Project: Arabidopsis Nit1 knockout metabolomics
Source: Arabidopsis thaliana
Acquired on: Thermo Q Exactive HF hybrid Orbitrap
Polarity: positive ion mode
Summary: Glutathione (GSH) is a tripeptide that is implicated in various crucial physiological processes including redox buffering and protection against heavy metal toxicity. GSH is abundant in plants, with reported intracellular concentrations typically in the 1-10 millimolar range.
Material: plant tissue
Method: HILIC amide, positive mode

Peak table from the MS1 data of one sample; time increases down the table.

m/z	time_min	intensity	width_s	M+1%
319.1448	5.27	8.8e5	4	21
368.2283	5.27	7.8e5	4	15
147.0554	5.27	7.2e5	4	-
381.1119	5.27	6.7e5	4	25
99.7785	5.27	5.3e5	3	-
189.0482	5.27	4.9e5	3	-
145.0525	5.27	4.6e5	3	-
518.3247	5.28	3.7e6	3	28
448.1818	5.29	2.2e6	6	23
269.1022	5.29	2.0e6	5	12
470.1450	5.29	1.4e6	4	30
505.1823	5.29	1.0e6	4	20
259.1234	5.29	5.0e5	2	-
421.1047	5.29	4.8e5	9	-
520.3407	5.29	3.3e6	2	30
146.0831	5.29	1.2e6	41	-
458.2390	5.29	9.8e5	3	22
428.1602	5.29	5.6e5	3	-
324.1479	5.30	1.7e6	3	16
202.1804	5.30	8.9e5	4	14
507.2722	5.30	7.1e5	2	21
421.1311	5.30	4.8e5	3	-
469.1116	5.30	4.3e5	2	-
106.0500	5.32	6.9e5	10	-
156.1133	5.32	2.6e6	9	-
129.1023	5.32	2.2e6	4	-
370.1356	5.32	1.9e6	2	16
66.1156	5.32	1.5e6	4	-
519.3283	5.32	5.1e5	2	-
346.1501	5.33	3.8e6	4	15
208.0827	5.33	2.2e6	2	8
68.1296	5.33	1.3e6	4	-
538.1651	5.33	6.3e5	2	27
214.0803	5.34	8.1e5	19	-
84.1261	5.34	7.8e5	4	-
416.1379	5.34	7.6e5	3	18
254.0847	5.34	7.5e5	3	-
132.0478	5.34	6.3e5	3	-
118.0864	5.35	7.9e5	25	-
88.0506	5.35	7.7e5	2	-
367.0794	5.36	2.6e6	4	16
129.1023	5.36	2.3e6	5	-
485.1426	5.36	8.7e5	3	25
528.1805	5.36	6.3e5	3	29
366.1278	5.36	5.1e5	2	-
156.1133	5.37	2.8e6	3	-
496.3403	5.37	2.1e6	2	26
127.0728	5.37	7.9e5	3	-
575.2833	5.37	6.9e5	2	19
358.0902	5.37	6.7e5	6	13
464.2133	5.37	6.0e5	3	20
305.1001	5.37	4.5e5	3	-
175.1192	5.37	4.4e5	10	-
99.0554	5.39	1.2e6	3	-
298.1500	5.39	1.2e6	4	13
548.3120	5.39	8.8e5	3	27
77.0390	5.39	6.2e5	21	-
214.1016	5.39	6.1e5	5	-
507.2723	5.39	5.8e5	3	34
81.0449	5.39	4.6e5	3	-
319.0794	5.39	2.6e6	4	10
134.0813	5.39	1.7e6	3	-
303.1054	5.40	1.6e6	4	10
310.1475	5.41	2.6e6	4	15
118.0864	5.41	9.1e5	5	-
845.3015	5.41	6.4e5	5	-
382.2077	5.41	5.4e5	5	-
171.0280	5.41	5.0e5	2	-
220.1083	5.43	7.1e5	4	-
397.0901	5.43	5.9e5	4	15
528.1806	5.43	5.8e5	3	29
366.1276	5.43	5.0e5	3	-
184.1446	5.43	4.5e5	18	-
291.0844	5.44	2.1e6	4	11
90.0915	5.44	6.4e5	2	-
275.1105	5.45	1.4e6	4	11
366.1777	5.45	1.2e6	4	17
129.1023	5.46	2.3e6	3	-
127.1231	5.46	1.5e6	3	-
402.1222	5.46	1.5e6	3	13
118.0322	5.46	1.5e6	3	-
130.1592	5.46	1.2e6	41	-
240.0691	5.46	1.1e6	3	13
341.1633	5.46	1.1e6	3	12
83.0605	5.46	1.0e6	29	-
357.1041	5.46	7.8e5	3	-
379.1191	5.46	7.3e5	3	17
577.1688	5.46	6.8e5	5	-
807.3457	5.46	6.7e5	5	47
376.1608	5.46	4.9e5	4	-
102.0551	5.46	4.6e5	109	-
385.2006	5.46	4.4e5	3	-
60.0447	5.46	4.3e5	51	-
118.0652	5.47	2.6e6	12	-
179.1102	5.47	2.6e6	3	8
390.2127	5.47	2.2e6	3	20
126.0663	5.47	1.4e6	3	-
478.2474	5.47	1.1e6	2	22
103.0544	5.47	1.1e6	5	14
234.1240	5.47	9.3e5	3	-
552.2083	5.47	8.7e5	3	33
120.0657	5.47	8.3e5	3	-
399.2165	5.47	7.7e5	2	-
325.2125	5.47	6.6e5	3	18
556.2396	5.47	5.7e5	6	27
93.0700	5.47	5.2e5	5	-
270.1550	5.47	1.5e6	4	10
253.1285	5.47	1.1e6	4	11
279.1199	5.47	1.0e6	4	-
191.0487	5.48	1.5e6	6	9
118.0653	5.49	2.5e6	3	11
72.0809	5.49	5.7e5	3	-
307.1768	5.50	1.9e6	5	16
402.2129	5.50	8.2e5	3	18
104.1071	5.50	2.8e6	8	-
118.0652	5.50	2.6e6	3	11
130.0653	5.50	1.2e6	4	-
84.0445	5.50	1.2e6	18	-
394.0761	5.50	1.2e6	4	16
458.2391	5.50	7.1e5	2	-
441.1001	5.50	6.6e5	3	-
378.1023	5.50	6.1e5	4	-
303.0843	5.50	5.7e5	4	-
397.1650	5.50	5.5e5	3	28
145.0497	5.50	5.0e5	7	-
382.0725	5.50	4.8e5	3	26
105.0700	5.50	4.2e5	3	-
176.0564	5.51	3.3e6	3	6
96.0809	5.51	1.9e6	3	-
453.1035	5.51	1.5e6	3	17
84.0809	5.51	1.0e6	7	-
436.0766	5.51	6.6e5	3	-
531.1288	5.51	5.7e5	4	-
102.1279	5.53	2.8e6	2	-
321.1086	5.53	2.3e6	3	10
340.0792	5.53	1.4e6	6	-
395.1313	5.53	9.0e5	3	16
229.1073	5.53	5.6e5	4	-
372.1292	5.53	4.4e5	6	-
148.0792	5.54	2.1e6	3	-
214.1018	5.54	9.4e5	7	-
358.1343	5.54	9.3e5	6	-
310.1324	5.54	7.8e5	3	-
84.0809	5.54	3.1e6	2	8
406.1713	5.54	1.3e6	3	14
207.0611	5.54	1.2e6	6	9
427.1007	5.54	1.0e6	2	-
647.2720	5.54	9.4e5	3	30
440.1305	5.54	5.1e5	3	-
116.1072	5.54	4.3e5	3	-
439.1585	5.54	4.2e5	2	-
488.1406	5.55	7.5e5	5	-
191.1432	5.55	4.9e5	5	-
455.1316	5.55	4.4e5	3	-
466.2934	5.55	4.2e5	2	-
102.1279	5.56	2.8e6	19	-
235.1002	5.56	5.9e5	4	-
84.0809	5.57	3.2e6	3	8
129.1023	5.57	2.4e6	11	10
89.5265	5.57	2.2e6	5	-
119.0493	5.57	1.1e6	6	-
131.0640	5.57	5.5e5	41	-
428.1554	5.57	4.8e5	4	-
74.0714	5.57	3.9e6	3	-
698.1937	5.57	3.4e6	5	39
175.0392	5.57	2.2e6	6	11
147.0442	5.57	1.9e6	6	9
89.5283	5.57	1.4e6	5	-
91.0544	5.57	1.0e6	10	-
94.7587	5.57	9.3e5	5	-
225.0759	5.57	9.0e5	4	-
94.7606	5.57	5.5e5	5	-
400.1345	5.57	4.7e5	7	-
130.0976	5.60	1.5e6	4	6
118.0864	5.60	9.9e5	11	-
69.2899	5.61	8.1e5	4	-
69.2912	5.61	4.9e5	4	-
229.1072	5.63	7.5e5	3	8
145.0496	5.63	6.6e5	4	-
101.0792	5.63	5.4e5	108	-
310.1864	5.63	4.4e5	4	-
303.0844	5.63	2.6e6	3	13
104.1071	5.63	2.2e6	6	-
368.1919	5.63	1.8e6	3	20
287.1104	5.63	1.6e6	3	9
577.1689	5.63	9.7e5	4	30
389.1211	5.64	8.9e5	3	17
556.2393	5.64	6.4e5	4	35
118.0863	5.65	9.8e5	2	-
159.0305	5.65	4.4e5	6	-
190.0977	5.66	8.4e5	3	12
517.2032	5.66	5.7e5	4	23
430.1569	5.66	4.6e5	3	-
157.1167	5.66	4.5e5	18	-
214.1012	5.67	7.5e5	6	-
141.0005	5.67	2.2e6	56	-
140.1553	5.67	6.6e5	3	-
268.1040	5.67	4.8e5	3	-
134.1176	5.68	9.0e5	4	-
223.0941	5.68	5.7e5	2	-
466.2933	5.69	2.8e6	4	27
511.1582	5.69	7.6e5	2	21
495.1634	5.69	7.3e5	2	25
175.1192	5.69	4.5e5	7	-
115.0867	5.69	4.2e5	4	-
103.0615	5.70	8.2e5	1	-
74.0601	5.70	1.9e6	2	7
104.1071	5.70	1.5e6	6	-
232.1198	5.70	1.3e6	30	-
214.1020	5.70	6.7e5	17	-
216.0950	5.70	5.8e5	9	-
457.2073	5.71	1.5e6	6	23
132.0478	5.71	1.5e6	1	-
120.1020	5.71	1.3e6	7	-
414.1399	5.71	1.0e6	3	20
490.2287	5.71	5.6e5	3	24
208.0639	5.71	4.8e5	3	-
388.1614	5.71	4.4e5	4	-
114.0663	5.72	5.4e5	3	-
191.1431	5.72	5.1e5	3	-
147.0764	5.73	1.4e6	3	-
340.0791	5.73	6.9e5	5	-
291.0721	5.73	4.4e5	4	-
454.2289	5.74	6.8e5	3	25
374.2175	5.74	6.2e5	4	21
616.0861	5.75	2.4e6	3	29
114.0373	5.75	2.2e6	3	7
163.0401	5.75	1.9e6	3	-
82.0652	5.75	1.6e6	3	-
422.0610	5.75	1.1e6	3	16
294.1007	5.75	8.9e5	3	-
309.0829	5.75	8.5e5	3	8
87.0264	5.75	7.9e5	3	-
504.1572	5.75	7.5e5	4	26
398.2025	5.75	6.7e5	3	-
81.0215	5.75	6.5e5	3	-
212.0590	5.75	6.1e5	3	-
85.5241	5.75	6.0e5	3	-
178.0358	5.75	5.4e5	4	-
439.0878	5.75	4.7e5	3	-
272.1131	5.76	3.5e6	3	13
113.0710	5.76	1.3e6	3	-
130.0686	5.76	9.4e5	3	-
118.0652	5.77	2.0e6	10	-
160.0758	5.77	1.0e6	5	9
380.0602	5.77	5.4e5	6	-
595.1663	5.77	4.5e5	3	23
137.0269	5.79	2.2e6	8	-
388.1461	5.80	2.9e6	3	16
118.0652	5.80	2.1e6	9	-
366.1762	5.80	1.9e6	3	17
133.0800	5.80	8.7e5	3	-
181.0353	5.80	6.0e5	3	-
119.0527	5.80	6.0e5	2	-
147.0475	5.80	2.1e6	3	7
387.1259	5.80	1.6e6	3	19
575.5041	5.80	1.5e6	3	44
850.5448	5.80	9.6e5	2	58
401.1414	5.80	9.4e5	3	-
852.5594	5.80	5.7e5	3	59
404.1556	5.81	2.9e6	3	18
573.4883	5.81	2.7e6	2	38
381.0441	5.81	2.3e6	3	14
104.1071	5.81	1.7e6	12	-
365.0704	5.81	1.6e6	3	13
225.0759	5.81	1.3e6	4	12
84.0445	5.81	1.1e6	2	-
631.2769	5.81	8.0e5	2	32
334.1555	5.81	7.1e5	3	18
833.5177	5.81	5.7e5	2	63
470.2865	5.81	4.8e5	3	20
425.0849	5.82	1.1e6	3	23
409.1110	5.82	6.9e5	3	20
119.0163	5.83	6.7e5	8	-
161.0922	5.84	1.4e6	2	-
144.0657	5.84	5.2e5	3	-
226.1077	5.84	5.0e5	3	-
112.0507	5.84	4.4e5	4	-
522.1588	5.84	1.3e6	3	24
152.0741	5.84	9.5e5	2	-
500.1766	5.84	8.2e5	3	19
338.1237	5.84	7.7e5	3	16
355.1181	5.84	7.5e5	3	19
130.0653	5.84	4.7e5	4	-
84.0445	5.85	1.2e6	3	-
363.0691	5.85	1.2e6	5	18
106.0500	5.85	7.8e5	27	-
380.0465	5.85	7.5e5	6	-
134.0635	5.88	7.2e5	2	-
172.0970	5.88	6.7e5	4	-
233.1862	5.88	4.2e5	10	15
146.1653	5.90	6.4e5	7	-
633.1222	5.91	1.8e6	4	30
617.1484	5.91	1.1e6	4	29
175.1192	5.91	5.5e5	8	-
66.1279	5.91	4.2e5	3	-
433.1134	5.91	8.5e5	3	22
146.0635	5.94	3.9e6	2	-
552.2082	5.94	2.4e6	2	31
102.1279	5.94	2.1e6	20	-
573.1377	5.94	1.8e6	2	26
118.0863	5.94	1.3e6	19	-
398.1847	5.94	1.1e6	3	17
61.0399	5.94	1.1e6	44	-
60.0559	5.94	8.4e5	5	-
420.1666	5.94	7.3e5	2	21
436.1407	5.94	7.1e5	2	-
265.1774	5.94	7.1e5	35	-
219.1163	5.95	1.0e6	3	10
375.1060	5.95	8.1e5	2	-
393.1159	5.96	1.6e6	2	18
719.1227	5.96	1.2e6	2	43
146.9804	5.96	7.6e5	39	-
175.1443	5.96	5.2e5	3	-
354.1762	5.97	2.7e6	3	15
703.1488	5.97	2.3e6	2	32
344.1027	5.97	1.6e6	2	-
437.0783	5.97	1.5e6	2	19
358.1496	5.97	1.2e6	5	21
421.1043	5.97	1.0e6	2	-
385.1241	5.97	8.7e5	3	18
517.0353	5.97	5.9e5	2	-
416.1919	5.97	5.6e5	3	-
381.1119	5.98	1.7e6	3	12
147.0475	5.98	9.9e5	2	-
380.1039	5.98	9.4e5	3	-
165.0581	5.98	8.7e5	3	-
350.0870	5.98	7.5e5	2	14
106.0500	5.98	6.6e5	6	-
150.0775	5.98	3.2e6	1	-
558.1911	5.98	5.4e5	2	-
131.0684	5.99	1.4e6	1	-
236.1395	5.99	1.4e6	3	12
479.0792	5.99	1.1e6	3	21
496.1058	5.99	1.1e6	3	23
214.0803	5.99	7.8e5	5	-
99.7785	5.99	4.6e5	3	-
377.1459	6.00	2.9e6	3	17
312.1080	6.00	1.1e6	3	18
500.1552	6.00	1.1e6	3	24
528.1801	6.00	9.1e5	3	26
299.0699	6.00	7.0e5	3	-
366.1010	6.00	6.6e5	3	-
219.0589	6.00	5.9e5	3	-
171.0918	6.00	4.6e5	2	-
132.0809	6.00	4.2e5	2	-
483.1217	6.00	2.3e6	2	21
118.0652	6.00	2.0e6	11	-
351.1014	6.00	1.9e6	4	15
418.1916	6.00	1.8e6	2	-
350.0939	6.00	1.2e6	3	-
174.0374	6.00	1.2e6	3	-
92.0370	6.00	9.9e5	2	-
117.0573	6.00	7.1e5	2	-
335.0826	6.00	5.6e5	2	-
173.0295	6.00	4.5e5	3	-
209.0545	6.01	3.4e6	3	13
449.0686	6.01	1.7e6	3	22
498.1697	6.01	1.5e6	3	31
189.0482	6.01	1.3e6	3	-
388.1811	6.01	6.8e5	2	-
190.0561	6.01	6.4e5	3	-
92.2759	6.01	5.9e5	3	-
162.0373	6.01	4.7e5	3	-
149.0294	6.01	4.3e5	2	-
485.1657	6.02	9.5e5	5	30
336.1168	6.02	4.9e5	2	-
237.1123	6.03	2.9e6	6	-
90.0915	6.03	1.0e6	3	-
77.0390	6.03	6.4e5	27	-
216.0955	6.03	6.1e5	3	-
363.0867	6.03	5.9e5	2	-
175.0391	6.04	4.0e6	5	10
226.0792	6.04	3.9e6	2	7
147.0442	6.04	2.3e6	5	5
310.0780	6.04	2.1e6	2	-
148.0250	6.04	1.7e6	2	-
91.0543	6.04	1.2e6	5	-
119.0493	6.04	1.1e6	5	-
321.1448	6.04	1.1e6	4	19
353.1170	6.04	1.1e6	4	-
116.0707	6.04	7.8e5	37	-
88.0758	6.05	3.9e6	4	-
279.1342	6.05	3.3e6	4	16
340.0793	6.05	2.4e6	4	-
407.0677	6.05	1.7e6	4	32
84.0445	6.05	1.4e6	14	-
442.2550	6.05	9.0e5	3	-
391.0938	6.05	8.7e5	4	22
432.0964	6.05	5.9e5	2	-
141.0869	6.06	2.2e6	3	-
139.0839	6.06	1.1e6	3	-
97.0841	6.06	6.0e5	3	-
96.0762	6.06	4.3e5	3	-
148.0605	6.06	1.5e6	6	-
367.1691	6.06	6.3e5	3	-
94.7587	6.06	4.5e5	4	-
719.1228	6.07	3.6e6	6	33
523.1218	6.07	2.5e6	2	25
507.1478	6.07	2.2e6	2	27
